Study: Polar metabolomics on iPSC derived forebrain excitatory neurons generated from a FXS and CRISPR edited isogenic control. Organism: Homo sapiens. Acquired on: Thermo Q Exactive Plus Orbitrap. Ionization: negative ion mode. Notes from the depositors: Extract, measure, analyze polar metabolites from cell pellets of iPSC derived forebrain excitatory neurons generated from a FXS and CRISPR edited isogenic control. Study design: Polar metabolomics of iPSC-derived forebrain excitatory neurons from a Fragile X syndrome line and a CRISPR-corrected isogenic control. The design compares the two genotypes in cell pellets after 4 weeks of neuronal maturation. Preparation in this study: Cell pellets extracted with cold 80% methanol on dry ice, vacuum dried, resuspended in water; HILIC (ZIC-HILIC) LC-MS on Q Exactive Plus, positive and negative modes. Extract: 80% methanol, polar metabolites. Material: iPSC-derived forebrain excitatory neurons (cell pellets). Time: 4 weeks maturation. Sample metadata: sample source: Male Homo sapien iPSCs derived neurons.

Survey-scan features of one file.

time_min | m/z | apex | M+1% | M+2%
9.66 | 170.046 | 4.8e4 | - | -
9.66 | 194.996 | 4.1e4 | - | -
9.66 | 246.100 | 4.1e4 | - | -
9.66 | 201.089 | 3.7e4 | - | -
9.66 | 119.034 | 3.5e4 | - | -
9.66 | 335.966 | 6.0e4 | - | -
9.68 | 96.959 | 1.7e5 | - | -
9.68 | 433.942 | 6.0e4 | - | -
9.68 | 122.975 | 5.0e4 | - | -
9.68 | 117.074 | 4.2e4 | - | -
9.68 | 672.939 | 4.2e4 | - | -
9.68 | 455.912 | 4.0e4 | 9 | -
9.68 | 78.953 | 3.2e4 | - | -
9.70 | 219.978 | 1.3e5 | - | -
9.70 | 152.985 | 3.4e4 | - | -
9.73 | 333.059 | 2.0e5 | - | -
9.73 | 457.888 | 1.2e5 | - | -
9.73 | 531.920 | 6.7e4 | - | -
9.73 | 479.870 | 5.2e4 | - | -
9.75 | 194.935 | 1.6e5 | - | -
9.75 | 133.065 | 1.1e5 | - | -
9.75 | 78.951 | 1.1e5 | - | -
9.75 | 78.954 | 9.6e4 | - | -
9.75 | 177.939 | 8.9e4 | - | -
9.75 | 195.950 | 6.9e4 | - | -
9.75 | 78.964 | 6.0e4 | - | -
9.75 | 79.962 | 5.7e4 | - | -
9.75 | 176.912 | 5.5e4 | - | -
9.75 | 357.000 | 5.4e4 | - | -
9.75 | 138.970 | 5.2e4 | - | -
9.75 | 232.893 | 4.6e4 | - | -
9.75 | 555.865 | 3.7e4 | - | -
9.75 | 94.037 | 3.6e4 | - | -
9.75 | 199.133 | 3.3e4 | - | -
9.75 | 629.897 | 3.2e4 | - | -
9.75 | 166.017 | 3.0e4 | - | -
9.78 | 194.955 | 1.7e5 | - | -
9.78 | 118.950 | 1.1e5 | - | -
9.78 | 136.948 | 9.0e4 | - | -
9.78 | 274.181 | 3.2e4 | - | -
9.78 | 180.033 | 3.0e4 | - | -
9.80 | 259.022 | 2.1e5 | - | -
9.80 | 155.035 | 5.8e4 | - | -
9.80 | 280.036 | 4.0e4 | - | -
9.80 | 144.066 | 3.9e4 | - | -
9.82 | 96.961 | 1.7e5 | - | -
9.82 | 316.869 | 1.5e5 | - | -
9.82 | 97.972 | 1.1e5 | - | -
9.82 | 134.071 | 8.9e4 | - | -
9.82 | 96.954 | 5.0e4 | - | -
9.82 | 96.982 | 4.9e4 | - | -
9.82 | 162.048 | 4.1e4 | - | -
9.82 | 129.038 | 3.2e4 | - | -
9.82 | 143.035 | 3.2e4 | - | -
9.85 | 97.000 | 1.9e5 | - | -
9.85 | 198.917 | 1.3e5 | - | -
9.85 | 152.926 | 1.3e5 | - | -
9.85 | 586.855 | 9.2e4 | - | -
9.85 | 308.058 | 8.9e4 | 21 | -
9.85 | 317.058 | 6.0e4 | 8 | -
9.85 | 298.858 | 5.3e4 | - | -
9.85 | 177.010 | 5.1e4 | - | -
9.85 | 168.990 | 3.7e4 | - | -
9.85 | 684.831 | 3.6e4 | - | -
9.85 | 488.878 | 1.4e5 | - | -
9.87 | 137.939 | 1.5e5 | - | -
9.87 | 182.996 | 1.0e5 | - | -
9.87 | 76.003 | 6.3e4 | - | -
9.87 | 277.033 | 3.5e4 | - | -
9.87 | 72.008 | 3.4e4 | - | -
9.87 | 112.984 | 3.1e4 | - | -
9.90 | 75.007 | 2.2e5 | - | -
9.90 | 436.828 | 1.3e5 | - | -
9.90 | 125.023 | 9.3e4 | - | -
9.90 | 165.018 | 8.6e4 | - | -
9.90 | 225.061 | 7.6e4 | - | -
9.90 | 398.886 | 6.1e4 | - | -
9.90 | 514.825 | 4.3e4 | - | -
9.90 | 94.971 | 3.7e4 | - | -
9.92 | 534.805 | 6.3e4 | - | -
9.92 | 158.081 | 4.6e4 | - | -
9.92 | 151.039 | 3.5e4 | - | -
9.92 | 652.757 | 3.1e4 | - | -
9.95 | 76.969 | 2.2e5 | - | -
9.95 | 117.020 | 1.4e5 | - | -
9.95 | 94.003 | 1.3e5 | - | -
9.95 | 155.035 | 9.9e4 | - | -
9.95 | 159.030 | 7.9e4 | - | -
9.95 | 169.051 | 7.7e4 | - | -
9.95 | 104.024 | 6.9e4 | - | -
9.95 | 182.046 | 6.9e4 | - | -
9.95 | 226.073 | 6.8e4 | - | -
9.95 | 203.093 | 6.4e4 | - | -
9.95 | 162.030 | 6.2e4 | - | -
9.95 | 172.051 | 6.0e4 | - | -
9.95 | 158.054 | 5.5e4 | - | -
9.95 | 269.116 | 5.5e4 | - | -
9.95 | 177.041 | 5.4e4 | - | -
9.95 | 188.093 | 5.3e4 | - | -
9.95 | 230.068 | 4.9e4 | - | -
